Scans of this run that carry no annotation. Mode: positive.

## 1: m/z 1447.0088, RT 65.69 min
Peak m/z  height
599.346  23
604.776  19
800.343  19
845.643  21
846.521  53
853.521  46
854.491  49
855.552  15
871.499  44
872.430  100
873.616  23
879.595  19
897.595  38
898.673  31
1164.755  32
1344.438  15
1387.627  29
1401.725  19

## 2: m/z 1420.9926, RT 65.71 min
Peak m/z  height
573.538  23
632.597  30
717.599  36
820.550  28
845.594  23
846.412  37
850.493  33
854.531  39
871.041  100
872.566  77
1028.112  29
1167.795  33
1332.119  41
1360.563  36
1362.122  25
1385.119  30
1402.343  72
1404.169  69

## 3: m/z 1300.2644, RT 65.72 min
Peak m/z  height
645.624  33
657.533  32
720.603  34
803.621  40
863.386  41
973.367  39
998.212  66
1075.465  42
1097.660  28
1225.989  32
1240.890  30
1256.674  40
1264.500  37
1266.907  28
1281.567  99
1282.277  60
1283.119  100
1291.984  32

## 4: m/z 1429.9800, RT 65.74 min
Peak m/z  height
482.547  40
575.218  15
690.822  30
819.749  23
828.759  36
841.534  16
850.681  62
981.945  35
1007.946  29
1075.991  21
1134.040  13
1211.395  21
1328.715  32
1333.805  29
1370.161  22
1386.262  36
1394.658  30
1412.303  100

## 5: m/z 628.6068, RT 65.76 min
Peak m/z  height
302.311  15
321.351  12
341.267  53
342.261  42
347.360  27
362.217  13
389.249  22
411.406  15
415.206  51
484.394  24
530.912  17
554.527  17
568.269  12
569.556  18
582.401  19
586.081  16
610.612  100
611.672  57

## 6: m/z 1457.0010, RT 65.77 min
Peak m/z  height
576.264  28
586.521  39
689.376  29
809.533  64
810.547  43
847.501  46
896.556  45
1018.751  35
1064.241  36
1131.908  31
1135.912  29
1200.112  55
1359.127  59
1369.087  32
1394.135  51
1410.449  78
1438.337  75
1439.155  100

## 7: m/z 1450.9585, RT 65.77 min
Peak m/z  height
93.069  5
95.084  14
97.100  5
109.100  8
121.099  7
123.115  4
135.115  7
176.990  9
195.000  7
256.955  17
274.965  100
575.495  9
576.498  7
601.509  6
602.513  7

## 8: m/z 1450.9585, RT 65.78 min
Peak m/z  height
573.635  4
575.547  33
576.552  13
601.583  33
602.545  12
847.516  11
848.704  9
849.555  91
850.511  38
857.538  5
875.509  100
876.527  39
877.589  15
878.570  5

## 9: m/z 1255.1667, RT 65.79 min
Peak m/z  height
551.312  15
591.414  15
733.960  12
788.452  14
819.071  13
851.706  12
882.640  15
925.843  17
958.309  19
1058.406  18
1195.077  49
1201.067  14
1210.945  13
1219.278  12
1219.965  21
1234.254  17
1237.021  100
1238.009  19

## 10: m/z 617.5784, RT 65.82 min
Peak m/z  height
95.084  35
97.100  100
107.084  6
109.100  29
111.115  55
121.100  12
123.115  15
125.131  13
135.115  14
137.131  9
149.130  6
151.146  5
265.267  6
266.281  19
314.897  9
352.912  7
368.384  17
369.388  8

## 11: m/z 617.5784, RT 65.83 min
Peak m/z  height
134.996  13
149.053  12
163.147  12
191.070  13
225.243  12
281.312  13
289.344  23
291.223  12
301.272  13
307.266  44
317.259  54
319.304  13
335.347  100
361.317  33
363.393  18
375.326  19
377.379  14
599.578  59

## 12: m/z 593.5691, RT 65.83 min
Peak m/z  height
95.084  67
96.088  19
97.100  98
98.103  27
99.115  23
109.100  37
111.115  49
121.099  30
123.115  21
135.115  34
247.238  21
248.243  18
265.248  26
266.252  29
310.306  76
327.332  32
398.986  23
593.570  100

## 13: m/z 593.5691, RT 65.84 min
Peak m/z  height
151.190  39
169.181  49
253.261  87
254.237  35
265.173  79
266.269  100
281.331  75
283.219  33
310.213  96
312.143  30
323.324  74
336.381  82
522.456  30
537.477  48
551.677  36
563.369  29
565.517  35
575.629  41

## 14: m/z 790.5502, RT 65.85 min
Peak m/z  height
184.034  100
185.212  14
185.992  6
281.948  6
443.221  7
551.474  5
605.706  99
648.801  4
649.670  35
666.763  17
667.635  6
674.812  13
681.653  13
731.654  6
732.685  6
772.907  24

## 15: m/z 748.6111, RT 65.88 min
Peak m/z  height
184.069  100
185.070  13
364.313  6
477.365  5
688.079  6
700.225  4
731.590  6
740.438  5

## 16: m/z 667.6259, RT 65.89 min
Peak m/z  height
269.250  8
283.161  13
309.352  8
311.293  100
312.242  72
313.281  10
371.346  6
441.522  5
523.511  8
544.279  5
609.560  7
611.556  9
618.464  7
632.591  13
639.352  5
649.696  38
650.648  21
659.302  12

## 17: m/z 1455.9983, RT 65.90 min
Peak m/z  height
601.890  35
653.279  39
748.179  41
814.774  44
853.653  95
862.681  59
877.553  68
879.135  100
880.561  42
1061.367  50
1080.238  64
1122.092  45
1328.374  36
1399.910  34
1401.740  34
1420.446  46
1437.486  39
1438.157  53

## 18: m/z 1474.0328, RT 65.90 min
Peak m/z  height
91.053  6
95.084  18
97.101  7
109.099  7
121.100  8
123.115  8
149.127  8
176.989  10
194.999  8
256.955  19
274.965  100
278.938  13
599.495  11
601.503  12
1237.889  6
1263.125  12
1297.257  7
1345.061  6

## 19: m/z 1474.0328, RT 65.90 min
Peak m/z  height
599.546  33
601.562  35
849.581  15
853.599  7
854.545  8
871.664  16
872.522  15
873.569  97
874.579  6
875.520  100
876.625  6
877.634  5
879.492  6
880.543  6
897.607  12
898.568  17
899.641  25
901.621  5

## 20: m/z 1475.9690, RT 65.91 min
Peak m/z  height
95.084  6
109.100  5
256.955  12
263.233  4
265.249  6
274.965  100
601.510  79

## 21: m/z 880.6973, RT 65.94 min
Peak m/z  height
184.027  100
185.009  26
186.073  10
739.798  35
821.728  22
837.626  5
862.664  5

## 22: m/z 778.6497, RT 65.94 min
Peak m/z  height
183.978  100
184.980  30
186.093  12
654.601  16

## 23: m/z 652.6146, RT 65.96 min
Peak m/z  height
95.085  5
97.100  4
266.281  7
267.283  9
284.291  21
285.294  15
313.327  4
368.384  8
369.388  9
617.634  7
635.644  100

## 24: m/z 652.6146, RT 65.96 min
Peak m/z  height
618.711  28
635.693  100
636.610  29

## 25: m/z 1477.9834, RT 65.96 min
Peak m/z  height
93.069  6
95.084  18
97.100  5
107.084  5
109.100  10
121.100  9
123.115  4
135.115  4
176.989  10
195.000  7
256.955  20
274.965  100
275.968  8
601.513  8
602.515  12
603.515  7
1297.824  4

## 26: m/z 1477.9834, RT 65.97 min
Peak m/z  height
601.565  30
602.564  32
603.578  10
857.557  4
858.551  5
873.510  5
874.628  9
875.590  87
876.522  100
877.503  35
878.510  4

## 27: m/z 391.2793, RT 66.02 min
Peak m/z  height
148.968  16
163.157  47
187.122  18
190.165  7
195.050  33
201.178  19
251.286  11
279.239  8
289.164  9
294.339  100
331.163  12
345.262  18
373.833  12
380.029  9
384.033  24

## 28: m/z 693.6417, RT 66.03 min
Peak m/z  height
183.984  100
185.171  10
295.241  5
311.278  4
353.408  4
404.264  9
443.474  7
455.419  7
487.187  5
578.834  5
633.449  5
635.569  8
636.486  6
648.665  5
651.702  6
663.065  4
675.612  40
676.728  13

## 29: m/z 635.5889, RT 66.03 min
Peak m/z  height
95.084  8
97.100  7
109.100  6
266.280  100
267.284  78
284.291  19
285.294  13
368.383  32
369.387  43
617.633  52

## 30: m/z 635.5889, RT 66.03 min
Peak m/z  height
266.231  11
267.243  9
369.389  4
617.662  100
618.673  5

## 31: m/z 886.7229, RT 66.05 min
Peak m/z  height
458.367  62
501.861  52
593.589  61
630.845  47
631.683  96
644.956  56
685.582  50
687.042  33
688.763  31
745.732  46
764.104  41
827.906  59
828.836  30
852.531  54
854.680  48
866.756  35
868.409  100
869.301  92

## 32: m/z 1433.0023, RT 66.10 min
Peak m/z  height
324.010  40
365.864  23
603.647  65
806.589  46
835.234  32
1065.976  39
1149.620  47
1224.533  42
1295.719  48
1373.888  64
1379.312  44
1380.627  84
1386.137  77
1390.349  70
1415.308  100
1416.236  57
1417.037  33
1424.519  22

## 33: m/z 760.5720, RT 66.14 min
Peak m/z  height
184.004  100
496.802  6
536.574  5
741.980  12
742.662  7
744.066  7

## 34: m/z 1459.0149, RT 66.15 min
Peak m/z  height
599.569  24
807.484  28
858.682  40
860.639  23
871.497  42
872.532  22
884.621  32
1002.503  40
1029.546  28
1067.844  25
1272.470  21
1288.769  19
1296.830  28
1398.664  20
1400.762  21
1411.345  23
1441.078  100
1450.221  30

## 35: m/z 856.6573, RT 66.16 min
Peak m/z  height
184.028  96
294.270  8
436.530  4
506.262  5
573.474  9
589.768  6
599.629  9
600.689  6
601.613  7
685.774  4
715.636  100
756.819  9
783.710  4
797.628  10
799.234  10
838.828  13
839.713  18

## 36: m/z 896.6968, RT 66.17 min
Peak m/z  height
184.129  18
488.245  16
489.206  15
492.520  27
527.690  17
601.577  100
615.307  22
627.623  13
641.667  18
777.579  32
798.918  22
836.451  13
837.722  39
853.602  58
854.696  14
859.563  15
878.287  24
878.903  34

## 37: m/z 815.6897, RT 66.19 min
Peak m/z  height
184.076  100
185.021  16
478.429  4
534.630  4
559.602  6
598.516  4
610.445  9
675.705  4
693.724  6
757.498  15
798.741  22
799.696  5
802.812  8

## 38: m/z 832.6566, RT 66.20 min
Peak m/z  height
184.071  100
185.074  14
186.075  11
691.641  18

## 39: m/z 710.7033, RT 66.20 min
Peak m/z  height
95.084  54
97.100  17
109.100  34
121.099  16
123.115  14
127.110  20
137.130  14
155.141  25
211.202  16
237.218  12
265.248  15
411.341  100
437.356  41
439.371  70
465.387  78
493.418  52
521.448  95
549.479  69

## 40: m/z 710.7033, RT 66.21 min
Peak m/z  height
411.359  90
437.384  33
439.396  78
465.423  65
467.474  12
493.548  53
521.504  100
549.502  81
692.712  8
693.653  33

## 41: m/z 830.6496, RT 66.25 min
Peak m/z  height
184.071  100
185.074  19
186.075  5
689.634  23

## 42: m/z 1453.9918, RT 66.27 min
Peak m/z  height
574.532  25
577.593  86
589.556  37
601.376  21
850.381  100
851.471  28
860.551  24
876.693  40
877.626  37
878.610  44
879.650  27
889.833  22
891.497  35
1035.615  22
1389.296  28
1414.771  22
1436.269  31
1445.891  43

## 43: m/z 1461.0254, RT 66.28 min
Peak m/z  height
601.632  100
602.455  46
726.424  29
752.278  40
766.542  32
846.219  28
853.530  28
859.656  45
860.574  53
861.595  43
868.693  37
871.569  68
874.547  28
885.478  48
886.478  54
898.485  36
1442.314  33
1443.061  33

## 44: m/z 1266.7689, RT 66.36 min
Peak m/z  height
803.375  10
816.792  11
837.547  11
852.469  10
1005.769  21
1095.915  14
1147.406  12
1155.674  23
1173.840  13
1198.240  18
1207.120  18
1208.343  13
1209.062  18
1210.902  14
1212.862  17
1249.177  12
1250.232  100
1251.360  19

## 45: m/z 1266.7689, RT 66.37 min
Peak m/z  height
629.524  11
837.893  14
923.811  9
947.975  9
994.031  9
1033.241  9
1050.739  12
1129.015  9
1140.916  16
1154.730  53
1203.865  11
1206.751  9
1207.737  9
1210.842  100
1223.833  21
1231.152  11
1248.956  24
1250.064  25

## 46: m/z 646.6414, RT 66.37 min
Peak m/z  height
252.265  13
264.265  100
266.280  6
278.280  51
282.275  19
292.296  5
296.291  9

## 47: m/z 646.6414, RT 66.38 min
Peak m/z  height
264.280  46
278.279  22
282.291  4
441.344  7
616.716  15
628.696  100

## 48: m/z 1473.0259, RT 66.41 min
Peak m/z  height
598.482  39
599.669  28
601.604  57
717.635  36
853.520  70
854.537  65
871.504  76
872.458  67
874.344  42
879.516  66
880.503  41
881.631  54
897.684  100
898.564  65
899.635  31
1193.094  39
1412.986  28
1420.083  33

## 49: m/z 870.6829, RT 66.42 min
Peak m/z  height
183.963  100

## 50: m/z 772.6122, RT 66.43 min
Peak m/z  height
184.031  100
504.271  6
507.276  8
521.375  5
713.564  17
730.721  5
744.506  4
754.937  8

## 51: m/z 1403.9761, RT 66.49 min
Peak m/z  height
443.690  7
578.685  37
785.594  25
853.541  86
866.448  13
1001.880  81
1185.935  25
1326.269  75
1328.291  55
1330.118  44
1343.022  40
1345.232  20
1386.062  100

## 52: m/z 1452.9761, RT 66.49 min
Peak m/z  height
95.084  14
97.100  6
109.100  8
121.100  8
123.115  4
135.115  8
149.130  4
176.990  10
195.000  8
256.955  17
265.249  5
274.965  100
275.969  5
575.496  8
576.498  6
603.527  7
604.528  8

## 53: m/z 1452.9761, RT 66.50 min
Peak m/z  height
575.550  33
576.579  15
577.632  9
601.554  10
602.681  6
603.586  33
604.577  15
831.533  5
849.517  90
850.528  43
851.525  27
852.571  13
859.531  4
875.556  31
876.563  21
877.552  100
878.535  47

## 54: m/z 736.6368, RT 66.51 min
Peak m/z  height
184.033  4
437.393  64
439.420  84
463.412  30
465.437  87
491.428  26
493.577  8
519.495  10
547.515  52
575.570  100
701.730  14
718.693  5
719.656  33

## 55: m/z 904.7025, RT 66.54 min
Peak m/z  height
184.002  100
592.557  8
721.722  5
763.755  26
845.747  9
861.805  6

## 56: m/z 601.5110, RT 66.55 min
Peak m/z  height
93.069  16
95.084  64
97.100  22
107.084  14
109.100  42
111.115  10
121.100  29
123.115  26
133.099  10
135.115  26
137.131  12
149.130  17
163.146  10
175.146  8
247.238  9
263.233  19
265.249  22
601.511  100

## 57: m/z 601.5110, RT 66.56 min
Peak m/z  height
135.045  15
149.047  15
163.187  10
165.135  11
175.162  17
177.192  9
189.189  12
245.299  13
247.272  15
263.253  96
265.309  92
301.310  18
319.274  100
321.333  35
339.289  15
509.607  8
527.631  48
583.771  13

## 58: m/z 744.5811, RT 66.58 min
Peak m/z  height
184.038  100
603.571  57
684.627  10
685.655  6
726.761  7

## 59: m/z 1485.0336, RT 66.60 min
Peak m/z  height
390.107  38
577.601  75
621.537  35
863.455  62
875.487  45
877.467  38
879.654  91
882.631  45
884.842  37
886.586  60
887.878  40
894.695  57
895.504  33
910.649  33
1326.432  80
1444.180  56
1455.874  67
1466.780  100

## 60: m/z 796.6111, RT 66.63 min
Peak m/z  height
183.957  57
613.758  6
672.846  4
737.540  100

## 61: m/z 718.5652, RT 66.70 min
Peak m/z  height
183.988  100
577.534  15
700.680  22
701.544  4

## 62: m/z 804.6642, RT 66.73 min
Peak m/z  height
184.007  100
185.041  22
186.017  10

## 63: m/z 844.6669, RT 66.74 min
Peak m/z  height
184.085  100
588.380  6
591.422  5
593.191  11
647.643  4
698.752  6
785.649  11
788.563  4
817.144  6
826.798  13
829.894  4

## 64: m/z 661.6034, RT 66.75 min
Peak m/z  height
95.084  39
97.100  24
109.100  28
111.115  11
121.100  5
123.115  18
125.131  4
135.115  5
137.131  9
149.130  3
151.146  4
165.162  2
221.223  2
239.233  10
292.295  2
331.331  6
349.342  19
661.603  100

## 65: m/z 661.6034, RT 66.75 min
Peak m/z  height
239.253  16
265.203  8
321.292  9
331.335  16
349.279  100
377.364  11
405.362  42
587.625  12
605.619  4
643.555  14

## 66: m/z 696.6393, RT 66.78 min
Peak m/z  height
109.100  6
133.084  8
266.278  7
284.291  8
294.312  18
311.290  77
312.321  23
319.068  5
384.377  5
397.794  4
580.067  4
660.656  11
678.665  100
680.554  4

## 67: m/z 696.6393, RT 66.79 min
Peak m/z  height
311.214  21
313.276  4
423.430  7
660.987  5
661.695  13
678.680  100
679.574  25

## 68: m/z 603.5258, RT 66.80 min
Peak m/z  height
93.069  28
95.084  100
97.100  45
107.084  25
109.100  61
111.079  5
111.115  21
121.100  59
123.115  23
135.115  53
137.131  7
149.130  26
151.146  7
163.146  10
165.161  7
247.239  12
265.249  18
603.525  15

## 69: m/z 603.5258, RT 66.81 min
Peak m/z  height
135.079  8
149.047  5
163.135  6
189.106  5
205.150  5
247.308  14
263.219  4
265.227  100
303.204  4
321.252  27
339.306  6
529.524  22
547.568  4
585.262  5

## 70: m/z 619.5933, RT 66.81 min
Peak m/z  height
95.084  30
97.100  100
109.100  23
111.115  56
121.100  7
123.115  14
125.131  15
135.115  6
137.130  8
149.131  5
239.233  7
297.275  6
316.893  5
619.593  28

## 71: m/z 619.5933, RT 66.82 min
Peak m/z  height
135.018  5
149.053  5
151.114  5
191.164  5
219.198  6
225.169  6
233.174  5
247.218  5
263.256  5
275.264  5
281.264  12
297.273  8
309.306  7
345.337  55
363.337  100
373.422  6
391.408  10
601.611  11

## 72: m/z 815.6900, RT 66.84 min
Peak m/z  height
184.006  100
797.745  24

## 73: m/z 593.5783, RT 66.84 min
Peak m/z  height
95.084  94
97.100  56
99.116  29
109.100  68
111.115  25
113.131  17
123.115  42
137.131  23
239.233  38
257.244  14
297.274  32
309.323  16
310.306  75
314.896  16
327.332  24
398.989  26
399.989  16
593.578  100

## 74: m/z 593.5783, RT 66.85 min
Peak m/z  height
127.169  8
141.116  6
155.130  15
169.217  16
211.259  21
225.250  16
239.193  14
281.273  64
297.296  28
309.371  29
310.294  10
319.371  18
337.285  52
398.984  18
534.965  14
575.515  31
584.498  7
593.587  100

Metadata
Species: Homo sapiens
Acquired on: LTQ Orbitrap Velos
Study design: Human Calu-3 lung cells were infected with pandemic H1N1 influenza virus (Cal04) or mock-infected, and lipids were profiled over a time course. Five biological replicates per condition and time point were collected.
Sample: treatment: pandemic H1N1 influenza virus (Cal04); time: 7 h; method: lipidomics LC-MS/MS, positive mode, C18 column, LTQ Orbitrap Velos; material: cultured lung cells, lipid extract; strain: Calu-3; extract: MPLEx chloroform/methanol, organic phase (lipids)
Data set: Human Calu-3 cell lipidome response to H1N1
